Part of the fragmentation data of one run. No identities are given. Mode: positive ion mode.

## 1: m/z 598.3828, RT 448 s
#ProductMz,Relative
97.109,13
103.085,12
117.098,28
131.075,85
148.010,10
149.140,13
175.139,25
230.121,12
313.200,10
371.240,11
385.230,13
562.285,11
562.372,140
562.871,90
563.374,33
563.882,13
564.377,10
569.384,13
569.879,14
595.348,12
596.350,9
598.384,999

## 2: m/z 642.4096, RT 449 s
#ProductMz,Relative
87.050,9
117.099,28
131.076,34
157.111,11
165.096,254
166.100,17
175.138,35
199.025,39
233.177,15
235.128,10
333.156,13
391.195,18
429.377,20
465.372,17
468.364,10
469.367,347
470.371,61
471.379,10
507.281,12
565.314,15
606.400,39
606.902,61
607.397,26
613.403,24
613.903,15
623.360,12
627.383,12
642.408,999

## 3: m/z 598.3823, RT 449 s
#ProductMz,Relative
103.085,7
117.096,26
131.077,53
164.924,7
175.141,18
176.141,7
199.028,8
259.139,11
313.196,7
331.214,6
361.185,14
371.249,6
419.225,13
429.287,7
477.271,13
535.308,10
562.370,100
562.878,36
563.384,15
569.370,24
569.882,8
570.384,6
593.349,6
598.381,999

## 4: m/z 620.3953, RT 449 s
#ProductMz,Relative
87.050,14
103.046,9
117.097,45
131.077,30
133.095,9
157.110,22
165.098,17
175.139,21
186.130,7
223.134,7
347.167,11
353.210,8
371.215,14
389.252,13
405.213,12
463.257,10
573.359,9
579.348,10
584.385,37
584.888,47
585.388,12
591.395,32
591.889,14
592.400,9
617.402,13
618.430,7
620.394,999

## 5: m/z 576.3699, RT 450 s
#ProductMz,Relative
99.085,14
103.047,14
103.082,14
117.097,27
131.076,52
157.106,11
175.139,19
233.177,10
331.217,10
389.253,11
540.360,107
540.859,65
541.361,28
547.867,13
548.372,10
573.359,12
576.367,999

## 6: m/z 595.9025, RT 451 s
#ProductMz,Relative
103.044,284
108.094,241
115.081,147
117.097,999
131.078,434
151.080,284
175.139,713
233.179,360
255.164,244
303.139,144
313.201,216
331.214,144
361.185,207
371.242,256
389.256,154
419.229,276
462.267,179
477.267,283
525.343,173
535.303,344
562.372,699
562.866,320
569.383,556
569.878,344
592.388,252
593.343,266
593.384,162
594.362,244

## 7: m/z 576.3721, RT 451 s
#ProductMz,Relative
87.051,7
99.085,9
103.043,10
117.098,22
131.075,18
161.087,7
175.138,21
233.182,13
313.206,11
375.202,14
433.251,7
491.288,8
540.354,55
540.860,18
541.353,10
547.367,24
547.859,6
573.353,11
574.366,7
576.370,999

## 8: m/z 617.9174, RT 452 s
#ProductMz,Relative
87.050,177
95.090,194
103.047,223
103.083,250
117.096,688
131.079,296
157.113,225
165.094,192
175.138,778
233.178,488
289.130,225
313.199,290
347.175,286
389.252,223
405.216,286
520.272,196
521.293,365
584.384,999
584.889,321
585.393,271
591.390,382
591.905,382
592.409,188
614.401,409
614.905,465
615.402,492
616.351,298
616.385,248

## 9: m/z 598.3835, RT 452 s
#ProductMz,Relative
87.052,10
99.086,8
103.049,8
115.079,6
117.098,28
123.050,6
147.073,7
175.139,21
233.179,7
303.150,9
331.211,6
361.183,14
389.256,9
419.225,13
477.268,14
535.311,17
562.371,21
562.866,10
563.365,8
569.382,32
569.876,17
570.387,9
593.355,12
595.371,6
595.455,7
596.337,7
596.460,7
598.382,999

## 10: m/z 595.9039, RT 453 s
#ProductMz,Relative
87.053,116
99.087,154
103.045,289
117.097,999
131.076,235
147.068,160
151.078,224
157.126,211
175.138,571
205.112,115
233.180,237
255.161,148
303.146,107
313.205,134
361.182,225
371.236,114
389.254,122
419.224,280
477.261,225
525.341,146
535.310,436
562.371,364
562.869,284
569.384,356
569.877,174
592.389,141
593.356,326
594.348,198

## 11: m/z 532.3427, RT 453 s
#ProductMz,Relative
117.097,18
131.076,45
142.944,19
194.112,16
230.119,14
259.145,15
389.253,13
461.272,14
496.330,423
496.784,16
496.836,204
497.331,74
497.846,28
529.359,21
532.342,999

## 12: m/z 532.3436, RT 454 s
#ProductMz,Relative
131.076,48
210.108,16
496.332,427
496.834,242
497.333,105
497.834,30
505.350,17
529.358,23
532.344,999

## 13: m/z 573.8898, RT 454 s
#ProductMz,Relative
99.088,170
103.046,305
115.083,174
117.097,999
133.062,139
157.127,321
161.084,152
175.140,309
179.147,164
217.199,243
233.176,228
234.178,142
276.069,477
291.219,168
317.159,247
375.199,358
429.283,265
433.243,424
434.238,141
491.278,269
540.359,703
540.861,340
547.365,734
547.874,610
548.352,148
572.337,206

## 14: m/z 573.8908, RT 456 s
#ProductMz,Relative
89.066,269
117.097,999
131.075,255
133.090,291
175.139,677
233.181,235
255.159,226
276.068,351
317.169,314
375.201,385
433.242,592
540.357,433
540.863,360
547.364,399
547.874,393
549.324,555
571.399,266
572.338,252

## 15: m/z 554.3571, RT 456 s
#ProductMz,Relative
117.096,44
157.130,16
175.137,34
331.182,26
389.226,17
505.303,14
518.341,52
518.842,37
525.353,51
525.851,25
551.674,14
554.357,999

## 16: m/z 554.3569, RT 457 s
#ProductMz,Relative
87.051,19
117.098,21
175.136,21
313.282,10
331.176,20
371.243,10
389.222,25
389.260,10
447.249,19
447.294,11
505.312,10
518.844,10
525.350,41
525.851,43
526.358,14
554.357,999

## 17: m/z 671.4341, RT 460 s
#ProductMz,Relative
103.081,38
117.097,28
131.076,63
175.139,53
186.128,18
233.181,22
279.237,21
331.216,14
391.199,25
461.282,14
635.422,118
635.919,42
636.420,24
668.425,15
669.451,17
671.431,999

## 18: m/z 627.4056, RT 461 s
#ProductMz,Relative
81.039,14
103.047,16
103.086,13
117.098,25
131.077,63
133.091,9
165.096,13
166.101,9
175.137,50
194.100,10
317.184,32
318.192,11
331.211,10
335.193,49
336.199,10
361.195,12
477.271,24
591.395,102
591.898,56
592.393,23
592.890,11
598.408,23
598.908,19
625.363,21
627.404,999

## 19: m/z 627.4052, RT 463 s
#ProductMz,Relative
103.047,13
117.097,33
131.078,13
157.113,6
157.127,8
165.095,9
175.137,27
186.130,8
233.183,13
255.160,8
303.148,7
313.201,10
317.179,9
335.192,14
361.193,7
389.254,8
419.227,11
447.293,7
477.267,8
535.316,13
591.391,27
591.886,10
592.393,7
593.349,7
598.405,18
598.901,15
624.370,8
627.404,999

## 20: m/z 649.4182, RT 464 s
#ProductMz,Relative
99.088,13
103.046,15
117.097,47
131.077,19
157.111,11
175.136,24
233.179,14
255.156,9
291.216,9
313.207,10
335.259,27
347.169,13
389.251,12
405.209,16
463.253,21
471.381,12
521.292,15
579.338,14
591.721,9
613.405,16
613.905,8
614.410,10
620.415,35
620.918,13
621.414,12
637.373,16
647.410,19
649.417,999

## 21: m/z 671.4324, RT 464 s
#ProductMz,Relative
81.039,15
87.051,11
103.046,29
117.098,31
131.077,18
157.109,14
175.139,39
186.129,11
215.153,16
233.176,14
255.158,12
275.112,11
313.203,19
331.215,14
348.292,13
389.254,12
391.197,22
447.296,12
449.236,26
507.277,11
565.329,14
623.361,23
635.414,21
635.924,17
642.430,18
642.936,18
669.406,20
671.429,999

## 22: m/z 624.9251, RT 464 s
#ProductMz,Relative
99.087,324
103.046,495
108.092,196
117.098,586
131.077,372
147.071,179
157.105,186
157.127,292
165.095,380
175.138,742
186.128,255
205.115,225
233.177,378
291.222,201
313.202,216
335.189,185
361.183,347
419.227,442
447.296,283
477.267,480
535.313,255
591.395,335
591.894,189
593.353,270
598.404,650
598.897,301
621.930,255
622.029,999

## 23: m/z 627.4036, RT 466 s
#ProductMz,Relative
99.088,8
103.045,15
115.080,5
117.097,39
147.070,6
157.108,13
157.127,6
175.138,20
186.129,5
205.110,7
233.180,9
303.144,8
313.201,13
335.197,10
361.186,15
389.257,10
419.230,18
447.296,6
477.270,17
535.311,12
591.388,7
591.893,8
593.352,22
598.400,16
598.902,25
627.403,999

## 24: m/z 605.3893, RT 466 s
#ProductMz,Relative
87.052,8
99.086,7
103.047,17
117.098,14
131.076,8
165.096,121
166.100,8
175.138,25
299.149,7
313.203,14
357.192,7
375.198,8
389.257,9
431.394,9
433.243,17
491.281,12
505.336,7
547.688,11
548.031,7
549.330,13
569.385,10
569.879,10
576.384,25
576.891,12
602.049,7
602.378,9
603.422,11
605.389,999

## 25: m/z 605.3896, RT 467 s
#ProductMz,Relative
87.050,9
117.098,37
131.076,10
157.129,7
165.096,130
166.098,15
175.138,16
277.219,7
317.160,10
331.215,10
375.203,16
389.254,11
431.395,9
433.242,16
447.293,9
471.351,7
491.284,8
547.685,9
549.328,10
550.321,8
569.386,10
569.881,9
576.386,18
576.886,23
577.389,13
602.377,13
603.410,11
605.390,999

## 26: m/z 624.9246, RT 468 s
#ProductMz,Relative
81.039,97
81.076,120
103.045,267
117.097,539
157.110,268
165.092,101
175.139,317
233.180,102
255.164,190
303.141,140
313.203,156
331.211,120
361.183,203
389.250,143
419.233,212
477.267,101
535.306,273
545.365,132
591.384,183
593.344,309
598.401,274
598.901,126
599.401,99
621.418,504
621.914,113
622.028,999
623.030,197
623.376,190

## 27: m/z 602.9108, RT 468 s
#ProductMz,Relative
99.088,222
103.046,352
117.097,817
131.076,249
157.107,148
157.126,168
165.095,999
175.137,445
233.179,277
255.161,187
313.202,208
317.160,241
331.215,159
375.203,382
433.244,326
491.285,381
505.338,198
547.351,170
547.697,150
549.324,223
569.380,190
569.883,171
576.393,215
576.888,348
577.395,162
599.389,236
599.895,184
601.375,310

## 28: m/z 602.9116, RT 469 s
#ProductMz,Relative
99.088,310
103.046,470
115.082,224
117.097,515
157.129,188
161.088,198
165.096,999
175.138,629
317.158,260
371.247,341
375.201,272
389.248,255
433.241,372
491.294,238
547.362,186
549.328,248
569.382,226
576.384,613
576.881,305
577.385,305
599.406,355
600.404,248
601.391,258

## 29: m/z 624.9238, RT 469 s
#ProductMz,Relative
103.045,203
108.093,98
115.081,116
117.096,409
147.073,104
165.096,110
175.137,236
186.128,111
233.178,307
361.183,246
389.256,135
419.237,175
429.287,129
477.269,99
535.309,165
593.351,179
598.403,115
621.411,291
622.028,999
622.421,147
623.031,196

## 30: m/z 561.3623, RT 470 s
#ProductMz,Relative
131.075,51
313.201,51
519.317,39
525.352,335
525.853,260
526.352,86
558.026,93
558.356,194
558.688,86
559.365,80
561.362,999

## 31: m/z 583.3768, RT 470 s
#ProductMz,Relative
87.051,19
117.059,15
117.096,37
157.127,15
175.139,21
255.163,9
313.201,10
331.182,9
389.215,12
389.250,14
447.258,17
487.325,10
505.301,15
528.349,16
547.367,23
554.375,64
554.874,39
563.346,28
583.375,999

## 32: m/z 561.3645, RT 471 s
#ProductMz,Relative
117.099,91
131.073,120
503.326,57
525.352,455
525.853,246
526.359,80
558.025,163
558.358,303
558.690,164
559.027,54
559.315,57
559.377,74
561.365,999

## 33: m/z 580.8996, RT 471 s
#ProductMz,Relative
117.061,303
117.096,444
131.075,225
157.132,164
175.101,233
175.139,558
233.180,269
313.203,233
331.194,212
389.221,509
389.259,206
447.260,511
547.356,181
554.372,999
554.877,816
563.348,198
577.380,162

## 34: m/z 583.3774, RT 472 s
#ProductMz,Relative
109.110,8
117.095,17
121.107,8
175.139,11
233.180,11
255.158,9
301.161,10
313.196,15
331.174,16
371.246,10
389.213,28
447.253,16
505.303,23
554.370,52
554.874,13
555.378,14
555.881,9
563.348,19
583.377,999

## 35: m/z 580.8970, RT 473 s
#ProductMz,Relative
99.087,206
117.060,567
117.097,404
157.113,339
175.136,334
233.178,211
281.154,206
331.177,233
331.218,198
389.252,434
447.261,216
505.305,329
545.371,223
554.377,999
554.873,454
555.378,249
563.340,294
577.387,339
578.394,271
579.359,236

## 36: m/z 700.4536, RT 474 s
#ProductMz,Relative
99.088,15
103.044,24
117.097,45
118.100,9
131.076,36
157.111,11
157.125,12
175.137,40
215.151,8
233.179,24
291.224,8
306.280,9
313.205,21
331.208,12
333.150,9
391.199,18
450.235,8
505.342,12
507.275,16
565.330,13
623.359,16
664.435,10
671.451,13
671.944,13
681.405,18
697.461,10
698.434,9
700.452,999

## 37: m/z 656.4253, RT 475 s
#ProductMz,Relative
99.087,11
103.047,21
108.093,10
115.084,9
117.098,39
131.075,21
175.137,40
205.109,9
233.177,18
291.222,13
303.142,17
313.199,17
361.185,9
362.189,11
419.232,14
477.264,24
478.281,12
487.329,16
593.348,12
596.064,14
620.415,19
620.916,41
627.423,19
651.395,10
653.394,9
656.423,999

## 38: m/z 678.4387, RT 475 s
#ProductMz,Relative
87.051,8
99.086,10
103.045,13
117.097,35
131.076,20
157.109,14
157.128,8
165.092,8
175.138,22
186.128,14
233.178,23
291.216,10
313.204,10
331.212,11
347.170,12
371.245,14
389.255,14
405.216,14
463.254,16
521.301,11
579.333,17
637.378,17
642.421,17
649.429,14
649.941,11
675.489,8
676.440,11
678.438,999

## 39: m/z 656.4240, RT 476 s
#ProductMz,Relative
103.045,10
108.093,7
115.082,7
117.097,45
119.077,8
157.106,7
157.124,9
175.140,34
233.180,10
255.163,8
291.224,9
313.199,11
361.187,14
389.256,8
419.233,11
420.235,7
477.267,9
487.328,8
535.317,12
593.353,11
596.397,7
620.420,14
627.421,19
627.924,12
651.394,20
653.405,13
654.393,7
656.425,999

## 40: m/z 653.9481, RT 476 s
#ProductMz,Relative
99.088,383
103.045,374
108.091,215
115.082,364
117.097,999
118.102,322
131.078,360
157.108,418
175.138,947
186.129,621
233.181,437
255.161,257
291.220,207
313.203,282
331.214,462
361.186,441
371.243,270
419.228,424
447.297,357
477.270,504
535.308,282
593.347,385
594.361,217
620.414,330
627.424,318
627.921,238
650.432,265
651.394,499

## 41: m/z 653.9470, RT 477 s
#ProductMz,Relative
81.037,172
99.086,411
103.047,554
108.093,172
117.095,999
131.076,343
157.109,396
157.129,367
175.138,622
186.131,307
205.113,343
233.181,479
313.200,287
331.216,248
361.186,398
389.252,214
419.226,586
447.293,318
477.271,392
535.311,411
593.352,583
620.414,302
620.925,171
627.427,739
627.926,486
650.423,413
651.403,342
652.395,390

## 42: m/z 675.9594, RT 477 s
#ProductMz,Relative
87.052,223
103.045,526
117.096,886
131.076,319
133.092,240
157.108,196
157.129,292
163.100,192
175.139,999
186.130,319
233.179,633
255.163,240
313.199,234
331.212,228
371.246,196
389.255,325
405.215,374
447.294,206
463.252,209
521.295,270
579.334,240
637.379,342
642.413,234
649.439,434
649.929,325
672.453,883
672.965,265
673.445,247

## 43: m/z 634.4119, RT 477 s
#ProductMz,Relative
99.087,15
103.046,10
108.092,13
117.097,49
157.109,13
175.137,40
233.177,13
317.164,12
337.236,11
375.204,14
433.244,17
447.302,17
491.285,29
505.338,10
549.330,12
577.047,11
577.381,12
598.400,17
599.404,10
605.412,17
605.917,14
606.412,11
607.372,11
630.889,10
631.402,15
632.427,11
632.457,12
634.412,999

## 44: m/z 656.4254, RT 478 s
#ProductMz,Relative
99.086,11
103.045,14
117.098,41
131.075,10
147.072,8
157.111,8
157.130,9
175.138,24
186.130,11
233.178,9
303.145,9
313.203,16
331.212,9
361.187,25
371.242,9
389.256,18
419.227,16
420.227,8
429.281,8
447.301,10
477.267,17
487.327,9
535.307,17
593.353,20
627.418,15
627.924,14
651.394,16
656.424,999

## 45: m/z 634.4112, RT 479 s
#ProductMz,Relative
99.088,9
103.046,14
117.097,40
131.080,8
157.110,15
175.138,35
233.179,14
255.163,7
317.159,16
331.213,12
353.225,8
375.201,13
389.251,18
433.246,16
447.295,10
491.286,13
505.338,7
549.330,14
576.712,6
598.900,7
605.405,28
605.916,13
606.411,9
607.368,17
631.408,8
631.451,13
632.703,6
634.411,999

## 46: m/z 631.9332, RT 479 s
#ProductMz,Relative
87.052,157
99.087,281
103.047,330
117.098,999
131.076,169
157.125,220
161.086,228
175.137,575
186.128,312
215.154,171
233.177,432
313.202,253
317.161,246
353.230,265
375.201,448
389.252,551
433.242,457
447.293,288
491.282,213
549.321,265
576.706,223
598.898,176
605.409,469
605.909,194
607.368,309
628.417,248
629.427,260
630.379,261

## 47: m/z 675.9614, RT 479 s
#ProductMz,Relative
87.051,90
103.047,160
108.093,104
115.082,97
117.097,548
157.109,188
175.138,339
233.177,165
289.124,127
331.209,101
405.208,245
463.257,88
521.297,231
579.342,103
631.435,89
637.381,124
638.377,121
649.443,239
671.954,147
672.449,999
672.951,305
673.457,159
674.427,148

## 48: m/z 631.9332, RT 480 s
#ProductMz,Relative
81.039,189
103.044,614
115.080,390
117.096,999
157.127,201
161.085,318
175.139,609
233.181,272
255.161,224
313.199,281
317.157,281
331.215,175
353.228,235
357.183,198
375.200,505
433.250,482
491.286,362
549.322,560
550.327,217
605.408,360
605.904,328
606.422,353
607.363,623
628.421,625
628.920,254
629.391,194
629.434,212
630.386,332

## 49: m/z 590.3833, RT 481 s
#ProductMz,Relative
117.097,80
131.077,70
157.108,29
175.138,97
230.122,32
389.252,57
411.363,53
412.367,32
532.685,43
554.374,357
554.874,279
555.375,84
555.879,38
587.387,40
590.384,999

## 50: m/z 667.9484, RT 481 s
#ProductMz,Relative
103.045,327
115.080,436
117.097,690
131.076,728
175.140,484
186.128,251
313.194,221
331.213,276
405.211,233
447.295,200
606.399,264
634.413,999
634.910,545
664.422,667
664.909,674
665.381,205
665.431,347
665.491,822

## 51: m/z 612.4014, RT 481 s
#ProductMz,Relative
87.051,16
117.097,20
131.075,25
175.137,24
233.173,17
313.194,14
331.218,21
389.220,23
563.334,29
576.393,21
576.888,15
583.400,73
583.897,49
584.401,21
610.375,16
612.396,999

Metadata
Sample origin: Mus musculus
Acquired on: impact
Preparation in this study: Frozen fecal pellets extracted with 50% methanol; reverse-phase C18 LC-MS on a Bruker maXis Impact QTOF, ESI positive mode.
Study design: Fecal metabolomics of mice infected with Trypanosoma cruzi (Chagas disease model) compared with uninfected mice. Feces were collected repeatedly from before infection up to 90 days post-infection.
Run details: material: feces; method: LC-MS C18 positive ESI, maXis Impact; infection phase: post; latitude and longitude as deposited: 32.84 N, 117.26 W; treatment: Trypanosoma cruzi infection (CL+Luc); time: day 3 post-infection; health: Chagas disease (infected); extract: 50% methanol
Tags: Chagas, fecal, Trypanosoma cruzi
